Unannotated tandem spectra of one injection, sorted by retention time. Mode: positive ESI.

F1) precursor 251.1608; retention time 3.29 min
pk 109.024 3
pk 112.025 3
pk 123.063 3
pk 125.092 3
pk 133.046 6
pk 133.064 3
pk 141.046 4
pk 149.102 3
pk 157.099 3
pk 160.056 4
pk 161.005 4
pk 163.070 3
pk 167.111 3
pk 173.089 3
pk 183.099 3
pk 191.103 4
pk 195.063 4
pk 195.099 4
pk 205.161 3
pk 209.088 3
pk 211.095 3
pk 217.141 3
pk 229.926 3
pk 231.082 3
pk 233.074 4
pk 234.148 2
pk 235.138 4
pk 235.158 5
pk 249.150 2
pk 251.162 100

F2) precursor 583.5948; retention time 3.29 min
pk 89.054 26
pk 102.063 5
pk 124.076 5
pk 131.065 5
pk 133.082 22
pk 144.074 13
pk 146.087 7
pk 155.099 4
pk 166.085 10
pk 168.102 7
pk 177.110 16
pk 188.105 7
pk 190.116 4
pk 191.089 5
pk 199.125 7
pk 208.137 4
pk 210.116 9
pk 221.102 4
pk 221.137 15
pk 223.139 4
pk 232.123 5
pk 235.792 5
pk 254.137 5
pk 265.167 6
pk 267.155 6
pk 279.156 5
pk 298.173 5
pk 337.098 5
pk 339.173 5
pk 365.138 5
pk 437.237 4
pk 465.276 5
pk 507.299 4
pk 523.329 4
pk 580.348 11
pk 581.362 100

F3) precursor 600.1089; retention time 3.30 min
pk 89.054 47
pk 102.063 26
pk 133.083 100
pk 144.071 59
pk 146.089 55
pk 155.097 66
pk 166.089 25
pk 167.066 16
pk 175.092 22
pk 177.111 62
pk 188.097 13
pk 190.124 16
pk 191.068 22
pk 199.126 53
pk 210.108 25
pk 221.135 29
pk 232.134 13
pk 235.796 24
pk 243.151 20
pk 265.162 14
pk 271.173 16
pk 306.153 15
pk 309.672 14
pk 327.121 14
pk 371.214 14
pk 381.231 14
pk 388.240 16
pk 417.247 15
pk 468.183 16
pk 548.711 15
pk 569.336 16
pk 592.832 15
pk 596.390 15
pk 597.199 16
pk 597.360 85
pk 598.358 49

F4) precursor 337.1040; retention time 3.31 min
pk 85.061 1
pk 97.090 1
pk 111.069 1
pk 115.060 1
pk 123.041 2
pk 135.075 1
pk 147.080 2
pk 148.115 1
pk 151.070 1
pk 155.108 1
pk 157.045 1
pk 169.131 2
pk 179.107 2
pk 182.970 1
pk 184.098 1
pk 197.049 1
pk 198.143 1
pk 207.062 1
pk 207.079 1
pk 213.124 1
pk 215.145 1
pk 219.139 2
pk 250.113 1
pk 251.084 1
pk 259.137 1
pk 286.076 2
pk 289.176 1
pk 312.164 1
pk 319.182 1
pk 321.101 2
pk 326.162 1
pk 327.107 2
pk 333.100 1
pk 335.104 2
pk 335.183 71
pk 337.103 100

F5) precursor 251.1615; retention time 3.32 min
pk 81.064 4
pk 93.065 5
pk 95.078 4
pk 97.060 5
pk 107.083 9
pk 113.052 3
pk 119.080 3
pk 125.092 4
pk 129.048 3
pk 131.081 4
pk 138.042 3
pk 141.051 3
pk 151.109 7
pk 157.095 4
pk 161.099 4
pk 169.049 7
pk 175.113 4
pk 177.064 3
pk 189.131 5
pk 205.162 3
pk 213.038 3
pk 229.089 4
pk 231.049 8
pk 232.073 3
pk 232.117 4
pk 233.126 3
pk 234.158 4
pk 235.095 5
pk 235.142 3
pk 238.097 7
pk 239.059 3
pk 245.064 5
pk 249.059 7
pk 249.127 4
pk 249.148 5
pk 251.160 100

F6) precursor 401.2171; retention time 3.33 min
pk 89.051 6
pk 99.041 9
pk 107.076 7
pk 125.090 13
pk 139.047 6
pk 143.084 5
pk 147.078 5
pk 149.056 33
pk 157.084 11
pk 171.102 10
pk 175.097 7
pk 181.123 6
pk 189.108 21
pk 193.084 5
pk 193.121 5
pk 209.123 6
pk 213.111 10
pk 227.127 16
pk 249.112 7
pk 251.161 8
pk 262.112 6
pk 293.219 15
pk 300.168 5
pk 345.258 6
pk 347.217 5
pk 366.282 6
pk 369.116 6
pk 381.263 7
pk 383.196 8
pk 383.229 6
pk 384.217 6
pk 385.233 10
pk 386.225 5
pk 399.241 5
pk 399.308 8
pk 401.218 100

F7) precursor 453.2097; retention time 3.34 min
pk 99.039 2
pk 125.090 5
pk 127.094 2
pk 153.087 3
pk 172.090 2
pk 181.075 2
pk 181.123 3
pk 209.076 10
pk 225.106 2
pk 227.131 2
pk 261.110 5
pk 265.108 3
pk 267.122 3
pk 289.150 2
pk 298.162 3
pk 309.130 2
pk 333.209 2
pk 335.184 15
pk 336.187 5
pk 349.194 3
pk 375.212 3
pk 377.191 3
pk 393.231 13
pk 408.178 2
pk 415.251 4
pk 418.263 2
pk 424.140 2
pk 433.258 6
pk 434.126 2
pk 435.288 3
pk 437.245 2
pk 450.219 2
pk 450.289 3
pk 451.228 16
pk 451.266 100
pk 453.211 63

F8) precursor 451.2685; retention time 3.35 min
pk 85.060 3
pk 121.092 2
pk 123.050 2
pk 123.075 2
pk 139.074 2
pk 155.098 2
pk 165.090 2
pk 174.054 2
pk 179.107 2
pk 209.079 6
pk 209.118 2
pk 210.080 2
pk 227.122 2
pk 249.153 2
pk 250.146 2
pk 261.109 2
pk 265.141 2
pk 285.140 3
pk 291.119 2
pk 309.168 4
pk 319.194 2
pk 335.181 32
pk 336.186 5
pk 337.183 3
pk 349.196 4
pk 350.204 2
pk 377.196 7
pk 377.229 3
pk 391.211 3
pk 393.226 14
pk 394.218 4
pk 432.247 3
pk 432.282 2
pk 435.180 2
pk 449.247 38
pk 451.266 100

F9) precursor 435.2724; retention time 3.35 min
pk 99.039 2
pk 123.077 2
pk 138.112 2
pk 172.103 2
pk 177.083 2
pk 213.111 5
pk 220.096 2
pk 228.131 2
pk 231.126 3
pk 235.201 2
pk 245.137 5
pk 255.133 2
pk 265.143 2
pk 270.123 2
pk 277.137 2
pk 278.145 3
pk 279.111 2
pk 280.137 2
pk 289.114 2
pk 303.093 2
pk 319.151 3
pk 335.137 2
pk 335.179 4
pk 345.173 2
pk 347.181 2
pk 359.139 2
pk 377.197 2
pk 393.183 3
pk 401.222 15
pk 402.231 2
pk 415.247 2
pk 418.276 2
pk 419.203 2
pk 433.224 29
pk 433.683 2
pk 435.272 100

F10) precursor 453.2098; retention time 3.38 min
pk 141.080 3
pk 151.069 3
pk 165.091 3
pk 167.071 2
pk 174.090 2
pk 177.088 4
pk 195.105 2
pk 209.074 3
pk 209.157 2
pk 225.107 3
pk 235.087 2
pk 251.124 9
pk 259.137 2
pk 261.090 2
pk 261.114 4
pk 272.117 2
pk 273.079 2
pk 291.156 3
pk 296.094 3
pk 303.186 2
pk 307.170 2
pk 309.160 9
pk 310.170 6
pk 313.085 2
pk 315.062 3
pk 327.178 3
pk 333.664 2
pk 335.181 23
pk 337.189 3
pk 351.216 2
pk 378.161 5
pk 393.225 10
pk 433.257 5
pk 450.252 4
pk 451.266 100
pk 453.208 59

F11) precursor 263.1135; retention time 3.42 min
pk 139.072 2
pk 174.095 1
pk 202.091 1
pk 205.122 2
pk 250.133 2
pk 261.109 100
pk 263.115 30

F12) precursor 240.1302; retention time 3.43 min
pk 99.075 1
pk 105.029 20
pk 117.087 11
pk 123.040 2
pk 163.073 100
pk 164.076 8

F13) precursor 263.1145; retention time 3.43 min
pk 261.053 1
pk 261.109 100
pk 263.114 27

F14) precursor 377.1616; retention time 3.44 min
pk 145.066 1
pk 160.984 2
pk 179.005 1
pk 197.013 2
pk 197.079 11
pk 206.087 3
pk 209.063 1
pk 215.022 2
pk 258.101 100
pk 259.100 2
pk 260.114 1
pk 261.116 1
pk 277.073 2
pk 295.086 4
pk 313.090 3
pk 375.175 3
pk 375.211 2

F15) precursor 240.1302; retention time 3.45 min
pk 99.075 2
pk 105.028 23
pk 106.032 2
pk 117.087 12
pk 123.038 2
pk 163.073 100
pk 164.077 8

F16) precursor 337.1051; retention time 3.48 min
pk 79.044 1
pk 85.060 1
pk 95.081 1
pk 97.096 1
pk 99.068 1
pk 107.046 1
pk 127.108 2
pk 132.090 1
pk 144.054 1
pk 167.063 1
pk 172.056 1
pk 179.075 1
pk 191.142 2
pk 193.118 1
pk 203.080 1
pk 207.141 1
pk 210.112 1
pk 226.053 1
pk 233.152 1
pk 236.099 1
pk 260.978 1
pk 281.138 1
pk 291.157 1
pk 291.200 2
pk 293.161 1
pk 297.168 1
pk 308.171 1
pk 317.171 1
pk 318.029 1
pk 319.154 2
pk 319.211 1
pk 320.171 1
pk 335.129 2
pk 335.181 7
pk 335.219 5
pk 337.105 100

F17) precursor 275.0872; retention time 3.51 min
pk 115.069 7
pk 123.080 11
pk 138.923 5
pk 141.083 15
pk 145.014 8
pk 151.072 7
pk 167.082 5
pk 169.084 5
pk 189.111 6
pk 199.109 7
pk 201.080 7
pk 211.121 4
pk 231.133 6
pk 233.897 7
pk 235.114 8
pk 237.120 9
pk 239.140 9
pk 243.079 9
pk 255.087 10
pk 268.120 4
pk 268.151 10
pk 273.183 5
pk 275.086 100

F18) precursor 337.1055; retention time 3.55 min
pk 95.081 2
pk 104.101 1
pk 126.039 1
pk 139.069 1
pk 145.079 1
pk 156.105 1
pk 173.092 1
pk 177.133 1
pk 179.146 1
pk 187.114 1
pk 189.085 1
pk 209.048 1
pk 209.118 2
pk 219.112 1
pk 224.094 2
pk 229.056 1
pk 233.076 1
pk 238.094 1
pk 249.155 1
pk 263.083 2
pk 263.161 1
pk 264.024 1
pk 267.125 1
pk 271.851 2
pk 275.209 2
pk 277.141 1
pk 286.190 1
pk 288.164 1
pk 295.159 1
pk 299.093 1
pk 317.208 1
pk 321.167 1
pk 329.156 1
pk 335.180 12
pk 335.219 7
pk 337.104 100

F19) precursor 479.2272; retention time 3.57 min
pk 127.072 8
pk 141.088 9
pk 143.106 10
pk 147.117 12
pk 165.087 14
pk 179.103 7
pk 187.098 7
pk 188.110 12
pk 191.142 8
pk 198.012 9
pk 204.136 8
pk 227.144 14
pk 249.121 13
pk 253.136 8
pk 257.124 10
pk 261.150 9
pk 265.139 12
pk 268.157 8
pk 287.197 7
pk 299.168 8
pk 309.174 10
pk 319.160 8
pk 321.132 11
pk 328.109 8
pk 381.139 7
pk 412.202 10
pk 418.763 8
pk 437.271 8
pk 458.253 8
pk 476.223 14
pk 476.270 26
pk 477.067 7
pk 477.239 51
pk 477.279 100
pk 477.332 12
pk 479.226 76

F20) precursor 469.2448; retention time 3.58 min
pk 95.080 4
pk 99.040 5
pk 123.039 9
pk 125.088 8
pk 147.100 4
pk 155.080 4
pk 163.069 5
pk 166.101 4
pk 175.090 4
pk 185.083 5
pk 227.123 5
pk 233.078 5
pk 239.125 4
pk 257.166 4
pk 260.082 5
pk 261.105 24
pk 267.119 11
pk 281.138 4
pk 284.143 4
pk 293.225 5
pk 299.180 4
pk 317.148 4
pk 337.172 4
pk 342.141 4
pk 343.185 4
pk 351.175 5
pk 355.139 4
pk 369.199 4
pk 455.282 5
pk 466.252 8
pk 466.270 9
pk 467.167 4
pk 467.230 32
pk 467.263 38
pk 467.294 44
pk 469.240 100

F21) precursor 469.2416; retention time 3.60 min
pk 81.062 5
pk 99.034 6
pk 117.059 5
pk 121.099 7
pk 123.038 9
pk 125.091 8
pk 158.152 5
pk 173.093 7
pk 189.086 5
pk 191.144 5
pk 197.126 5
pk 222.024 5
pk 227.103 5
pk 227.126 11
pk 249.108 6
pk 261.110 15
pk 262.108 8
pk 263.091 5
pk 281.162 8
pk 293.179 8
pk 296.194 5
pk 303.178 6
pk 318.166 5
pk 319.236 5
pk 319.696 5
pk 349.195 6
pk 361.232 5
pk 417.266 5
pk 433.251 7
pk 451.226 5
pk 451.302 7
pk 466.248 7
pk 466.285 12
pk 467.261 36
pk 467.295 47
pk 469.245 100

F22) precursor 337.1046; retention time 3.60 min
pk 129.085 1
pk 137.054 1
pk 151.073 1
pk 165.092 1
pk 172.956 1
pk 173.131 1
pk 182.079 1
pk 189.046 1
pk 191.106 1
pk 191.190 1
pk 195.030 1
pk 195.061 1
pk 195.172 1
pk 200.069 1
pk 205.155 1
pk 223.082 1
pk 227.160 1
pk 233.151 1
pk 235.108 1
pk 235.146 1
pk 237.169 1
pk 239.086 1
pk 259.112 1
pk 264.087 1
pk 267.106 1
pk 279.078 1
pk 281.160 2
pk 283.168 1
pk 290.169 1
pk 291.133 1
pk 301.178 2
pk 306.141 1
pk 317.206 1
pk 319.188 2
pk 335.184 13
pk 337.105 100

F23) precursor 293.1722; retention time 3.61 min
pk 111.074 13
pk 119.075 10
pk 121.097 13
pk 123.040 12
pk 125.091 8
pk 147.078 9
pk 151.099 8
pk 151.125 8
pk 152.064 11
pk 155.102 10
pk 157.060 8
pk 161.130 10
pk 162.077 9
pk 167.103 13
pk 177.087 12
pk 179.065 11
pk 183.038 8
pk 183.099 18
pk 191.104 13
pk 196.097 16
pk 197.092 9
pk 207.096 14
pk 209.114 19
pk 214.140 10
pk 215.074 17
pk 216.113 11
pk 223.060 10
pk 223.113 12
pk 228.182 8
pk 235.129 20
pk 244.143 8
pk 249.069 10
pk 275.124 11
pk 277.192 11
pk 291.154 16
pk 293.171 100

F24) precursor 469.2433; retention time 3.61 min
pk 81.064 9
pk 97.097 7
pk 99.040 6
pk 143.064 5
pk 149.033 5
pk 167.072 5
pk 167.102 5
pk 179.104 9
pk 183.122 6
pk 189.105 7
pk 213.112 7
pk 229.165 6
pk 231.169 6
pk 233.078 5
pk 235.109 6
pk 243.121 5
pk 245.118 5
pk 261.108 26
pk 264.053 6
pk 265.140 5
pk 267.158 5
pk 295.196 7
pk 305.114 5
pk 309.171 8
pk 315.023 5
pk 337.105 7
pk 338.230 5
pk 380.145 5
pk 433.286 5
pk 449.268 5
pk 451.226 6
pk 466.245 17
pk 466.280 7
pk 467.260 43
pk 467.296 51
pk 469.241 100

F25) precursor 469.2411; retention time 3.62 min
pk 81.063 3
pk 99.041 3
pk 123.039 4
pk 123.076 3
pk 149.092 4
pk 151.108 3
pk 163.143 3
pk 165.091 3
pk 167.064 3
pk 207.138 3
pk 208.140 4
pk 221.158 3
pk 225.110 3
pk 227.122 4
pk 233.142 3
pk 251.111 3
pk 261.107 9
pk 263.135 4
pk 267.189 3
pk 283.153 4
pk 286.161 3
pk 291.191 3
pk 307.153 3
pk 311.189 4
pk 313.141 3
pk 356.166 3
pk 425.178 3
pk 433.310 3
pk 451.258 3
pk 455.200 3
pk 466.247 5
pk 466.285 3
pk 467.224 7
pk 467.266 15
pk 467.295 17
pk 469.243 100

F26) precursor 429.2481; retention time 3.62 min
pk 123.029 26
pk 135.075 42
pk 149.056 29
pk 151.070 29
pk 159.059 54
pk 163.076 27
pk 172.098 32
pk 186.081 28
pk 187.105 31
pk 189.088 28
pk 193.085 46
pk 203.129 28
pk 227.089 63
pk 227.139 33
pk 238.148 41
pk 245.135 50
pk 253.147 28
pk 256.163 43
pk 273.069 28
pk 275.167 32
pk 286.119 31
pk 299.168 33
pk 304.128 27
pk 327.139 30
pk 338.204 29
pk 351.176 29
pk 375.212 30
pk 376.774 29
pk 395.245 43
pk 396.243 45
pk 411.181 29
pk 411.235 73
pk 413.247 35
pk 426.227 43
pk 427.109 36
pk 427.227 100

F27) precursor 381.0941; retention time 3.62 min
pk 85.095 7
pk 121.098 6
pk 133.096 7
pk 135.115 13
pk 139.072 6
pk 153.092 9
pk 163.135 6
pk 165.092 10
pk 169.077 6
pk 173.129 7
pk 175.077 6
pk 177.095 7
pk 182.120 6
pk 189.105 8
pk 196.102 9
pk 202.169 7
pk 209.106 14
pk 219.184 9
pk 223.096 7
pk 223.131 8
pk 225.122 8
pk 233.077 15
pk 235.073 9
pk 235.098 7
pk 243.213 8
pk 253.109 6
pk 253.164 7
pk 266.081 10
pk 277.092 8
pk 278.109 8
pk 281.687 14
pk 284.057 7
pk 307.152 7
pk 356.149 7
pk 379.217 68
pk 381.095 100

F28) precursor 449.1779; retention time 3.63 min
pk 133.062 9
pk 134.067 2
pk 143.104 2
pk 149.061 2
pk 149.097 1
pk 171.095 2
pk 181.089 2
pk 189.112 2
pk 193.117 2
pk 203.140 2
pk 206.084 2
pk 224.122 2
pk 227.125 7
pk 228.129 2
pk 233.119 2
pk 235.088 2
pk 241.143 8
pk 242.151 2
pk 245.137 7
pk 259.152 9
pk 283.090 2
pk 307.160 2
pk 333.090 2
pk 347.225 2
pk 351.213 6
pk 411.239 4
pk 412.248 2
pk 413.247 2
pk 429.248 15
pk 430.254 3
pk 431.244 2
pk 446.261 1
pk 447.201 5
pk 447.241 11
pk 447.264 10
pk 449.178 100

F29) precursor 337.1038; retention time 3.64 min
pk 80.025 1
pk 96.083 1
pk 111.075 1
pk 143.105 1
pk 144.999 1
pk 156.051 1
pk 163.109 1
pk 168.089 1
pk 181.043 1
pk 193.083 2
pk 195.102 1
pk 199.114 1
pk 199.146 1
pk 207.094 1
pk 213.116 1
pk 223.074 1
pk 231.130 1
pk 234.096 1
pk 238.213 2
pk 239.098 1
pk 241.194 1
pk 274.187 2
pk 277.138 1
pk 280.155 1
pk 281.127 1
pk 281.162 1
pk 289.090 1
pk 291.150 1
pk 317.106 1
pk 320.224 1
pk 321.233 1
pk 329.136 1
pk 335.149 1
pk 335.183 11
pk 335.231 2
pk 337.104 100

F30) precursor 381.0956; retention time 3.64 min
pk 93.065 8
pk 106.030 8
pk 123.070 7
pk 124.079 8
pk 125.088 18
pk 133.101 9
pk 139.110 8
pk 163.140 8
pk 165.122 8
pk 167.068 8
pk 173.073 9
pk 173.127 10
pk 179.066 8
pk 181.079 10
pk 206.149 8
pk 224.071 11
pk 228.161 10
pk 231.131 8
pk 233.081 10
pk 234.114 8
pk 248.125 9
pk 259.212 7
pk 262.063 10
pk 263.192 14
pk 267.161 8
pk 279.192 8
pk 287.163 9
pk 305.131 16
pk 315.124 8
pk 331.143 9
pk 335.141 8
pk 361.197 12
pk 378.203 10
pk 379.169 35
pk 379.209 100
pk 381.096 46

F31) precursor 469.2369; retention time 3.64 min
pk 81.063 5
pk 87.034 6
pk 93.064 9
pk 127.067 10
pk 137.061 8
pk 157.099 5
pk 163.072 6
pk 165.085 6
pk 195.058 5
pk 195.105 6
pk 201.162 5
pk 209.112 8
pk 225.106 7
pk 226.153 6
pk 227.119 8
pk 259.100 6
pk 261.108 19
pk 262.111 5
pk 263.166 10
pk 278.144 5
pk 283.143 7
pk 295.223 6
pk 302.174 7
pk 307.191 8
pk 309.177 6
pk 325.166 7
pk 349.149 6
pk 408.102 5
pk 413.305 6
pk 451.235 7
pk 453.293 5
pk 466.256 40
pk 467.231 21
pk 467.270 20
pk 467.303 32
pk 469.240 100

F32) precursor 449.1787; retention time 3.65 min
pk 89.054 6
pk 149.020 16
pk 149.057 27
pk 150.060 6
pk 163.064 4
pk 171.099 5
pk 179.073 3
pk 183.099 4
pk 187.111 4
pk 193.056 3
pk 193.111 4
pk 233.112 6
pk 237.061 4
pk 242.151 4
pk 247.132 5
pk 249.155 4
pk 263.128 5
pk 292.163 4
pk 307.157 4
pk 318.162 4
pk 320.665 3
pk 333.210 5
pk 351.147 4
pk 351.213 10
pk 375.210 4
pk 376.201 3
pk 411.236 4
pk 429.242 5
pk 431.276 4
pk 432.241 4
pk 440.222 4
pk 446.262 5
pk 447.196 5
pk 447.231 39
pk 447.274 22
pk 449.178 100

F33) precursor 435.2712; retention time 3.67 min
pk 125.091 1
pk 141.083 2
pk 151.075 2
pk 156.074 1
pk 165.087 2
pk 183.099 1
pk 183.137 1
pk 191.109 2
pk 205.123 1
pk 207.098 1
pk 217.144 1
pk 219.037 1
pk 227.129 1
pk 229.139 2
pk 239.100 1
pk 249.144 2
pk 267.116 2
pk 288.151 1
pk 309.160 2
pk 323.226 1
pk 333.160 1
pk 335.212 1
pk 372.227 1
pk 373.840 1
pk 377.184 1
pk 389.169 1
pk 390.176 1
pk 397.209 2
pk 415.192 1
pk 415.233 2
pk 418.248 2
pk 419.204 1
pk 432.204 1
pk 433.159 1
pk 433.255 22
pk 435.272 100

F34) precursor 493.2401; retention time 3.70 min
pk 81.061 3
pk 105.992 3
pk 149.061 9
pk 155.105 5
pk 157.066 4
pk 165.122 3
pk 167.110 4
pk 167.148 4
pk 183.096 6
pk 201.127 6
pk 202.014 5
pk 205.117 4
pk 219.112 3
pk 223.095 5
pk 225.147 4
pk 233.068 4
pk 233.119 5
pk 241.121 3
pk 249.109 11
pk 265.104 5
pk 267.122 6
pk 281.108 3
pk 293.170 6
pk 297.141 3
pk 304.157 4
pk 305.137 7
pk 337.104 3
pk 338.169 3
pk 348.170 4
pk 349.203 4
pk 473.298 5
pk 475.282 6
pk 490.253 4
pk 491.225 15
pk 491.266 51
pk 493.239 100

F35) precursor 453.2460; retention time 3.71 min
pk 125.094 5
pk 149.100 4
pk 153.087 3
pk 155.011 4
pk 162.096 8
pk 163.103 3
pk 181.080 4
pk 190.102 4
pk 200.118 4
pk 201.132 4
pk 207.141 5
pk 208.101 5
pk 209.168 4
pk 210.951 4
pk 217.157 3
pk 219.141 4
pk 227.130 3
pk 245.121 7
pk 251.137 3
pk 265.104 4
pk 265.143 8
pk 281.183 4
pk 313.209 4
pk 313.662 4
pk 327.151 4
pk 336.148 4
pk 341.102 7
pk 351.217 4
pk 375.238 4
pk 415.278 5
pk 435.230 4
pk 435.278 4
pk 437.211 4
pk 439.223 4
pk 451.264 53
pk 453.247 100

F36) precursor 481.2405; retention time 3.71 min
pk 83.039 5
pk 109.110 5
pk 127.117 5
pk 135.072 6
pk 143.101 5
pk 153.085 5
pk 179.102 10
pk 187.111 6
pk 193.159 9
pk 207.137 7
pk 209.129 6
pk 217.160 6
pk 218.163 6
pk 241.138 6
pk 243.134 6
pk 248.087 5
pk 260.133 5
pk 283.155 7
pk 285.155 9
pk 293.204 7
pk 309.143 6
pk 316.141 7
pk 344.655 5
pk 357.135 5
pk 367.217 6
pk 381.215 6
pk 401.293 5
pk 421.200 5
pk 425.310 8
pk 461.286 8
pk 462.294 5
pk 463.308 7
pk 478.271 8
pk 479.221 23
pk 479.265 34
pk 481.239 100

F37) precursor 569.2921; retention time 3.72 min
pk 123.036 3
pk 125.089 6
pk 149.059 3
pk 165.084 2
pk 181.084 2
pk 195.140 2
pk 221.124 2
pk 227.127 5
pk 232.116 2
pk 245.143 4
pk 263.164 3
pk 279.173 2
pk 302.162 2
pk 309.163 3
pk 320.154 2
pk 337.103 2
pk 351.175 2
pk 359.204 2
pk 363.197 3
pk 367.204 2
pk 381.187 4
pk 393.230 3
pk 395.202 4
pk 409.183 5
pk 451.233 3
pk 517.315 4
pk 533.313 5
pk 545.768 2
pk 553.305 3
pk 565.372 3
pk 566.298 5
pk 566.376 27
pk 567.271 6
pk 567.321 23
pk 567.377 10
pk 569.293 100

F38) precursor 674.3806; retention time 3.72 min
pk 133.083 16
pk 141.088 6
pk 171.136 31
pk 189.047 6
pk 219.123 6
pk 227.126 26
pk 239.127 6
pk 261.132 6
pk 297.836 6
pk 335.223 7
pk 337.109 12
pk 351.182 7
pk 363.215 7
pk 365.142 20
pk 404.160 5
pk 409.216 6
pk 415.227 13
pk 429.229 6
pk 450.227 6
pk 453.249 9
pk 464.177 5
pk 467.224 6
pk 481.271 6
pk 503.323 8
pk 519.315 6
pk 535.279 5
pk 591.308 6
pk 610.264 6
pk 657.345 7
pk 658.326 8
pk 663.373 10
pk 671.279 19
pk 671.362 38
pk 671.886 9
pk 672.384 9
pk 674.376 100

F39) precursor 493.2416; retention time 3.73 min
pk 107.083 1
pk 109.050 1
pk 123.039 1
pk 123.074 1
pk 125.085 2
pk 139.072 2
pk 143.107 1
pk 149.131 1
pk 157.100 1
pk 163.107 1
pk 167.104 1
pk 191.102 1
pk 207.137 1
pk 211.092 1
pk 225.123 1
pk 227.166 1
pk 233.080 1
pk 239.161 2
pk 261.087 1
pk 261.110 1
pk 275.194 1
pk 277.137 1
pk 283.171 1
pk 293.169 1
pk 351.140 2
pk 375.158 1
pk 375.236 1
pk 377.265 1
pk 455.277 2
pk 475.335 1
pk 477.280 3
pk 490.277 3
pk 491.161 1
pk 491.263 11
pk 491.300 8
pk 493.241 100

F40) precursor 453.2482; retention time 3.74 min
pk 123.037 2
pk 125.096 3
pk 143.104 3
pk 151.107 2
pk 167.142 2
pk 169.132 2
pk 179.104 3
pk 181.099 2
pk 183.101 2
pk 191.158 2
pk 192.109 2
pk 195.107 2
pk 207.141 2
pk 209.111 2
pk 209.132 3
pk 227.142 3
pk 235.133 2
pk 247.117 2
pk 254.112 3
pk 255.148 2
pk 277.179 2
pk 281.188 2
pk 283.153 2
pk 297.115 2
pk 337.156 2
pk 362.167 3
pk 365.164 2
pk 415.211 2
pk 415.257 2
pk 415.293 2
pk 418.270 2
pk 423.106 2
pk 444.746 2
pk 450.254 4
pk 451.267 32
pk 453.247 100

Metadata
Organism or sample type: Homo sapiens
Acquired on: maXis
Sample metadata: material: skin; clinical group: healthy
Title: DrugMetabolism
Keywords: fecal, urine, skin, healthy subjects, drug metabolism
